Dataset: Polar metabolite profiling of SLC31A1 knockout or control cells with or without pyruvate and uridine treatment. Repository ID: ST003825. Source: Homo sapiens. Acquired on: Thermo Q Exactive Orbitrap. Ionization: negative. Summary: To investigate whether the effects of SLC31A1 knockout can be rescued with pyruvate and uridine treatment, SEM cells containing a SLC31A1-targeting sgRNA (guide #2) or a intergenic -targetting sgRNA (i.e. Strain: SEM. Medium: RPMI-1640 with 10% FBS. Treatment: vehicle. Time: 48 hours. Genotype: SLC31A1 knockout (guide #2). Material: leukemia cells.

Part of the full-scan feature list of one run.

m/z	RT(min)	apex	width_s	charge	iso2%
357.047	10.56	8.5e4	12	-	-
88.988	10.59	1.1e6	8	-	-
135.071	10.59	8.0e5	14	-	-
74.001	10.59	1.5e5	18	-	-
171.139	10.59	1.3e5	41	-	-
262.029	10.59	9.1e4	11	-	-
277.145	10.59	8.5e4	11	-	-
422.964	10.61	2.9e5	24	1	-
422.977	10.61	2.8e5	15	-	-
278.058	10.61	1.1e5	16	-	-
422.947	10.61	1.1e5	17	-	-
421.969	10.61	8.0e4	12	-	-
135.025	10.61	1.5e6	15	-	-
459.001	10.61	1.6e5	21	-	-
207.093	10.61	1.5e5	17	-	-
423.252	10.61	1.1e5	9	-	-
445.054	10.61	1.0e5	6	-	-
262.057	10.61	9.6e4	9	-	-
237.025	10.61	9.4e4	3	-	-
466.090	10.61	8.5e4	20	-	-
438.982	10.63	2.7e5	8	1	-
534.968	10.63	2.0e5	9	-	-
437.019	10.64	1.4e6	20	1	5
261.025	10.64	8.7e5	9	-	-
307.048	10.64	6.5e5	8	-	-
279.053	10.64	5.5e5	6	1	-
157.012	10.64	3.9e5	44	-	-
467.085	10.64	2.8e5	18	-	-
197.996	10.64	2.6e5	17	-	-
105.757	10.64	1.6e5	11	-	-
228.984	10.64	1.5e5	3	-	-
182.997	10.64	1.5e5	9	-	-
187.025	10.64	9.3e4	6	-	-
261.965	10.64	8.8e4	6	-	-
242.177	10.64	8.4e4	5	-	-
395.019	10.64	7.5e4	14	-	-
228.997	10.66	4.9e5	44	1	-
88.988	10.66	1.4e6	8	-	-
135.034	10.66	1.2e6	21	-	-
456.993	10.66	9.9e5	18	1	-
134.988	10.66	8.3e5	11	-	-
135.037	10.66	5.5e5	15	-	-
273.025	10.66	4.5e5	19	-	-
72.993	10.66	4.1e5	12	-	-
135.039	10.66	3.8e5	8	-	-
207.004	10.66	3.5e5	18	-	-
195.051	10.66	2.3e5	20	-	-
197.009	10.66	2.1e5	17	-	-
332.062	10.66	2.1e5	15	-	-
452.992	10.66	2.1e5	12	-	-
647.007	10.66	1.7e5	12	-	-
317.052	10.66	1.6e5	14	-	-
422.793	10.66	1.5e5	14	-	-
394.080	10.66	1.2e5	9	-	-
138.986	10.66	1.2e5	11	-	-
536.959	10.66	1.0e5	12	-	-
86.001	10.66	1.0e5	11	-	-
319.068	10.66	9.9e4	12	-	-
469.048	10.66	8.7e4	8	-	-
535.972	10.66	8.2e4	6	-	-
117.016	10.66	8.1e4	8	-	-
289.033	10.69	2.2e5	14	-	-
130.051	10.69	1.5e5	11	-	-
497.056	10.69	1.0e5	17	-	-
248.049	10.69	8.3e4	6	-	-
378.037	10.72	1.6e6	23	-	-
99.009	10.72	1.0e6	9	1	-
311.062	10.72	9.1e5	17	1	-
362.042	10.72	7.6e5	23	-	-
380.037	10.72	6.6e5	23	1	-
364.041	10.72	4.3e5	23	-	-
135.039	10.72	2.2e5	12	-	-
164.057	10.72	2.2e5	17	-	-
445.062	10.72	1.9e5	6	-	-
146.046	10.72	1.6e5	14	-	-
306.052	10.72	1.5e5	12	-	-
208.046	10.72	1.2e5	8	-	-
263.058	10.72	1.0e5	14	-	-
135.073	10.74	5.4e5	6	-	-
282.020	10.74	2.2e5	9	2	-
365.085	10.74	1.9e5	22	-	-
135.047	10.74	1.9e5	11	-	-
84.009	10.74	1.1e5	26	-	-
115.040	10.74	1.1e5	11	-	-
86.025	10.74	8.2e4	24	-	-
371.539	10.74	7.7e4	6	-	-
291.036	10.76	2.5e5	29	1	-
112.988	10.77	4.2e5	29	-	-
578.960	10.77	2.6e5	20	-	-
229.035	10.77	1.5e5	15	-	-
368.009	10.77	1.5e5	14	1	-
439.092	10.77	1.5e5	9	-	-
177.040	10.77	1.3e5	18	-	-
156.001	10.77	1.2e5	26	-	-
153.019	10.77	1.2e5	24	-	-
150.002	10.77	1.1e5	32	-	-
148.033	10.77	9.8e4	8	-	-
363.068	10.79	3.6e5	18	-	-
104.035	10.79	1.6e5	15	-	-
372.004	10.79	1.1e5	13	-	-
246.023	10.79	1.1e5	37	-	-
257.981	10.81	1.6e5	3	-	-
278.059	10.81	7.7e4	33	-	-
78.959	10.82	2.8e5	17	-	-
317.016	10.82	2.4e5	13	1	-
176.020	10.82	1.7e5	11	-	-
633.001	10.82	1.2e5	15	-	-
170.010	10.82	1.2e5	15	-	-
310.989	10.82	1.1e5	44	-	-
124.994	10.82	9.8e4	6	-	-
527.958	10.82	9.7e4	15	-	-
107.991	10.82	9.6e4	8	-	-
353.009	10.82	9.1e4	14	-	-
379.070	10.84	1.4e5	17	-	-
323.029	10.84	2.5e5	11	-	-
505.989	10.84	2.3e5	14	-	-
189.021	10.84	1.7e5	26	-	-
462.061	10.84	1.6e5	13	-	-
161.036	10.84	1.3e5	11	-	-
263.475	10.84	1.1e5	17	-	-
130.015	10.84	1.1e5	6	-	-
129.039	10.84	1.0e5	11	-	-
88.988	10.87	1.2e6	11	-	-
135.025	10.87	9.0e5	12	-	-
379.067	10.87	3.1e5	15	-	-
135.073	10.87	2.9e5	6	-	-
197.977	10.87	2.7e5	17	-	-
169.014	10.87	1.5e5	28	-	-
249.025	10.87	1.3e5	13	-	-
355.052	10.87	1.0e5	29	-	-
172.025	10.87	9.8e4	26	-	-
611.021	10.87	9.2e4	11	-	-
509.059	10.87	8.9e4	15	-	-
309.047	10.89	9.8e5	15	1	-
461.058	10.89	5.2e5	14	-	-
254.991	10.89	3.3e5	9	-	-
483.043	10.89	2.7e5	13	1	-
179.020	10.89	1.4e5	11	-	-
114.020	10.89	1.3e5	43	-	-
347.062	10.89	1.3e5	17	-	-
527.068	10.89	1.2e5	25	-	-
424.965	10.89	9.3e4	14	-	-
201.041	10.89	9.0e4	6	-	-
120.999	10.89	8.4e4	29	-	-
287.041	10.89	7.6e4	9	-	-
546.987	10.89	7.5e4	12	-	-
442.975	10.89	7.5e4	12	-	-
335.990	10.91	7.8e4	12	-	-
362.052	10.92	1.4e6	12	1	-
570.074	10.92	2.5e5	9	-	-
431.084	10.92	2.3e5	12	-	-
291.084	10.92	1.7e5	6	-	-
289.116	10.92	1.7e5	9	-	-
136.035	10.92	1.4e5	17	-	-
539.125	10.92	1.0e5	20	-	-
268.039	10.92	8.6e4	10	-	-
395.969	10.94	1.4e6	3	-	-
257.982	10.94	8.9e5	3	-	-
396.961	10.94	7.8e5	3	1	-
391.033	10.94	3.6e5	3	-	-
381.049	10.94	2.7e5	3	-	-
259.986	10.94	1.5e5	6	-	-
307.989	10.94	1.4e5	5	-	-
308.981	10.94	9.3e4	6	-	-
352.042	10.94	7.5e4	34	-	-
275.041	10.94	7.2e5	15	1	-
118.998	10.94	5.8e5	5	-	-
241.012	10.94	3.5e5	11	-	-
335.075	10.94	3.0e5	12	-	-
299.041	10.94	2.9e5	12	1	-
329.052	10.94	1.8e5	11	-	-
135.039	10.94	1.5e5	15	-	-
417.068	10.94	1.3e5	28	1	-
198.060	10.94	1.1e5	20	-	-
234.062	10.94	8.8e4	14	-	-
284.268	10.94	8.5e4	6	-	-
353.054	10.94	8.4e4	18	-	-
625.110	10.94	8.2e4	34	-	-
453.033	10.94	8.2e4	6	-	-
482.047	10.94	8.0e4	14	-	-
281.052	10.97	3.8e5	31	-	-
337.041	10.97	2.5e5	17	-	-
153.990	10.97	2.1e5	20	-	-
357.047	10.97	1.7e5	11	1	-
539.069	10.97	1.2e5	11	-	-
115.076	10.97	1.0e5	56	-	-
130.015	10.97	9.4e4	8	-	-
148.033	10.97	9.2e4	14	-	-
139.004	10.97	8.2e4	15	-	-
168.984	10.97	8.0e4	20	-	-
451.073	10.99	7.5e5	15	1	-
221.030	10.99	1.6e5	5	-	-
197.912	10.99	1.2e5	44	-	-
88.040	10.99	9.8e4	12	-	-
263.041	11.01	2.9e5	23	-	-
319.044	11.01	2.1e5	18	-	-
433.062	11.02	1.7e5	21	-	-
201.004	11.02	1.0e5	20	-	-
519.100	11.02	8.1e4	23	-	-
135.073	11.05	2.3e5	5	-	-
153.990	11.05	1.9e5	6	-	-
479.105	11.05	1.7e5	30	1	-
146.025	11.05	1.1e5	76	-	-
227.202	11.05	8.9e4	8	-	-
206.031	11.07	1.6e5	18	-	-
557.082	11.07	1.6e5	18	1	-
187.025	11.07	1.0e5	20	-	-
571.078	11.07	9.7e4	17	-	-
303.084	11.10	3.5e5	11	1	-
197.979	11.10	1.9e5	6	-	-
285.073	11.10	1.9e5	10	-	-
239.004	11.10	1.0e5	10	-	-
112.004	11.10	9.0e4	8	-	-
280.961	11.10	8.5e4	6	-	-
334.011	11.12	1.3e6	12	-	-
246.990	11.12	5.0e5	8	-	-
368.977	11.12	1.7e5	9	-	-
245.994	11.12	1.1e5	8	-	-
262.025	11.12	9.1e4	10	-	-
419.085	11.12	7.5e4	26	-	-
343.031	11.12	3.9e5	18	1	-
184.986	11.12	2.1e5	17	-	-
235.046	11.12	1.9e5	15	-	-
468.067	11.12	1.5e5	13	-	-
435.115	11.12	9.6e4	24	-	-
421.042	11.12	8.0e4	18	-	-
426.096	11.12	7.7e4	4	-	-
364.021	11.12	7.5e4	8	-	-
365.018	11.14	1.7e5	12	-	-
149.009	11.15	8.8e5	12	-	-
335.062	11.15	1.8e5	11	-	-
177.041	11.15	1.1e5	12	-	-
439.074	11.15	9.4e4	21	-	-
406.044	11.15	8.9e4	18	-	-
185.112	11.15	8.4e4	18	-	-
351.038	11.17	9.9e5	5	-	-
393.012	11.17	9.3e5	3	-	-
291.017	11.17	9.0e5	7	1	-
391.033	11.17	5.2e5	3	-	-
364.991	11.17	5.0e5	4	1	-
259.985	11.17	4.4e5	2	-	-
88.004	11.17	4.4e5	426	-	-
263.022	11.17	4.0e5	11	-	-
138.986	11.17	3.9e5	6	-	-
229.986	11.17	3.2e5	3	-	-
379.088	11.17	3.2e5	86	-	-
349.022	11.17	3.1e5	2	-	-
197.977	11.17	3.0e5	14	-	-
265.057	11.17	3.0e5	15	1	-
350.042	11.17	2.7e5	4	-	-
71.014	11.17	2.3e5	34	-	-
276.987	11.17	2.3e5	3	-	-
392.016	11.17	2.1e5	3	-	-
303.017	11.17	2.1e5	3	-	-
154.996	11.17	2.0e5	15	-	-
602.988	11.17	1.9e5	3	-	-
172.958	11.17	1.9e5	9	-	-
177.029	11.17	1.8e5	15	-	-
290.020	11.17	1.7e5	9	-	-
146.046	11.17	1.6e5	17	-	-
304.996	11.17	1.5e5	4	-	-
390.037	11.17	1.4e5	5	-	-
275.013	11.17	1.3e5	6	-	-
231.051	11.17	1.3e5	6	-	-
164.057	11.17	1.3e5	8	-	-
321.027	11.17	1.1e5	4	-	-
381.037	11.17	1.1e5	12	-	-
404.028	11.17	1.0e5	26	-	-
362.994	11.17	1.0e5	5	-	-
458.903	11.17	1.0e5	20	-	-
150.002	11.17	9.9e4	25	-	-
555.067	11.17	9.5e4	13	-	-
276.073	11.17	9.4e4	6	-	-
159.030	11.17	9.1e4	14	-	-
408.031	11.17	9.1e4	8	-	-
319.012	11.17	9.0e4	5	-	-
426.938	11.17	8.7e4	6	-	-
135.040	11.17	7.7e4	9	-	-
293.033	11.17	7.7e4	5	-	-
295.031	11.19	1.6e5	5	-	-
108.004	11.20	3.9e5	44	-	-
135.072	11.20	2.2e5	9	-	-
335.074	11.20	2.1e5	12	-	-
78.959	11.20	2.0e5	6	-	-
127.999	11.20	1.9e5	41	-	-
425.072	11.20	1.8e5	16	-	-
135.056	11.20	1.7e5	411	-	-
114.056	11.20	9.2e4	21	-	-
395.063	11.20	8.5e4	18	-	-
558.114	11.20	8.5e4	17	-	-
139.994	11.20	8.4e4	15	-	-
130.015	11.20	7.9e4	15	-	-
426.070	11.22	5.2e5	25	1	-
291.053	11.22	3.1e5	17	-	-
541.085	11.22	1.4e5	18	1	-
249.062	11.22	1.3e5	10	-	-
610.037	11.22	8.4e4	11	-	-
483.044	11.24	4.1e5	8	1	-
365.037	11.24	1.6e5	11	-	-
482.047	11.24	1.3e5	7	-	-
197.977	11.25	3.0e5	18	-	-
168.981	11.25	1.7e5	11	-	-
495.044	11.25	1.4e5	8	-	-
130.051	11.25	1.1e5	17	-	-
157.015	11.25	9.4e4	14	-	-
96.970	11.28	1.2e6	86	-	-
285.025	11.28	7.6e5	13	1	-
365.036	11.28	2.4e5	14	-	-
153.990	11.28	2.2e5	15	-	-
395.027	11.28	1.8e5	13	-	-
523.074	11.28	1.6e5	54	-	-
160.025	11.28	9.5e4	15	-	-
279.036	11.30	1.7e6	11	-	-
87.009	11.30	8.2e5	9	-	-
193.035	11.30	5.0e5	11	-	-
439.034	11.30	1.8e5	12	-	-
286.919	11.30	1.4e5	8	-	-
241.036	11.30	1.3e5	12	-	-
197.911	11.30	1.1e5	9	-	-
439.053	11.30	1.1e5	8	-	-
293.176	11.30	1.0e5	5	-	-
371.539	11.30	8.9e4	8	-	-
112.999	11.30	8.7e4	11	-	-
188.020	11.30	8.4e4	26	-	-
140.035	11.30	8.2e4	6	-	-
477.069	11.32	1.9e5	35	-	-
424.042	11.33	8.2e5	8	-	-
337.022	11.33	5.5e5	8	1	-
417.052	11.33	2.1e5	9	-	-
497.059	11.33	1.4e5	9	-	-
232.010	11.33	1.2e5	15	-	-
744.087	11.33	8.9e4	8	-	-
493.064	11.33	8.6e4	9	-	-
485.060	11.35	4.2e5	8	1	-
336.026	11.35	1.8e5	7	-	-
484.063	11.35	1.0e5	8	-	-
426.059	11.35	9.0e5	9	-	-
100.988	11.35	7.7e5	9	-	-
305.052	11.35	4.6e5	18	-	-
245.030	11.35	2.9e5	22	-	-
410.103	11.35	2.2e5	20	-	-
153.990	11.35	2.0e5	12	-	-
280.039	11.35	1.7e5	11	-	-
153.992	11.35	1.5e5	6	-	-
148.033	11.35	1.4e5	25	-	-
197.974	11.35	1.2e5	23	-	-
643.119	11.35	1.1e5	14	1	20
179.020	11.35	1.1e5	20	-	-
199.008	11.35	1.1e5	34	-	-
153.946	11.35	1.0e5	43	-	-
461.094	11.35	9.4e4	44	-	-
397.042	11.35	8.3e4	37	-	-
171.030	11.35	7.6e4	6	-	-
441.068	11.35	7.6e4	6	-	-
304.996	11.38	1.6e6	5	1	-
306.015	11.38	1.6e6	11	-	-
380.052	11.38	5.3e5	11	-	-
301.020	11.38	4.7e5	9	1	-
263.022	11.38	4.3e5	11	1	-
257.982	11.38	4.2e5	3	-	-
441.050	11.38	4.0e5	14	-	-
261.006	11.38	3.8e5	6	-	-
365.018	11.38	3.7e5	6	1	-
233.011	11.38	3.5e5	9	-	-
322.971	11.38	3.5e5	11	1	-
112.988	11.38	3.4e5	18	-	-
304.000	11.38	3.3e5	9	-	-
235.027	11.38	3.2e5	11	-	-
505.084	11.38	2.2e5	38	-	-
111.020	11.38	1.9e5	102	-	-
245.011	11.38	1.8e5	12	-	-
338.967	11.38	1.7e5	6	-	-
362.085	11.38	1.5e5	14	-	-
443.014	11.38	1.5e5	12	1	-
161.026	11.38	1.5e5	15	-	-
154.947	11.38	1.4e5	14	-	-
399.058	11.38	1.3e5	21	1	-
197.913	11.38	1.2e5	8	-	-
353.054	11.38	1.2e5	9	-	-
383.064	11.38	9.7e4	9	-	-
259.985	11.38	8.7e4	5	-	-
397.062	11.38	8.4e4	9	-	-
493.083	11.38	8.2e4	10	-	-
419.068	11.40	1.1e5	6	-	-
289.001	11.40	9.2e4	14	-	-
148.955	11.40	1.4e6	15	-	-
340.982	11.40	2.3e5	15	-	-
336.058	11.40	2.1e5	29	-	-
221.944	11.40	1.5e5	10	-	-
391.053	11.40	1.3e5	17	-	-
408.059	11.40	1.3e5	32	-	-
320.995	11.40	1.2e5	8	1	-
531.032	11.40	1.2e5	9	1	-
375.058	11.40	1.1e5	23	-	-
262.025	11.40	1.1e5	12	-	-
161.046	11.40	1.0e5	21	-	-
137.036	11.40	9.6e4	14	-	-
439.022	11.40	9.4e4	18	1	-
651.077	11.40	8.7e4	8	1	-
171.103	11.40	8.6e4	55	-	-
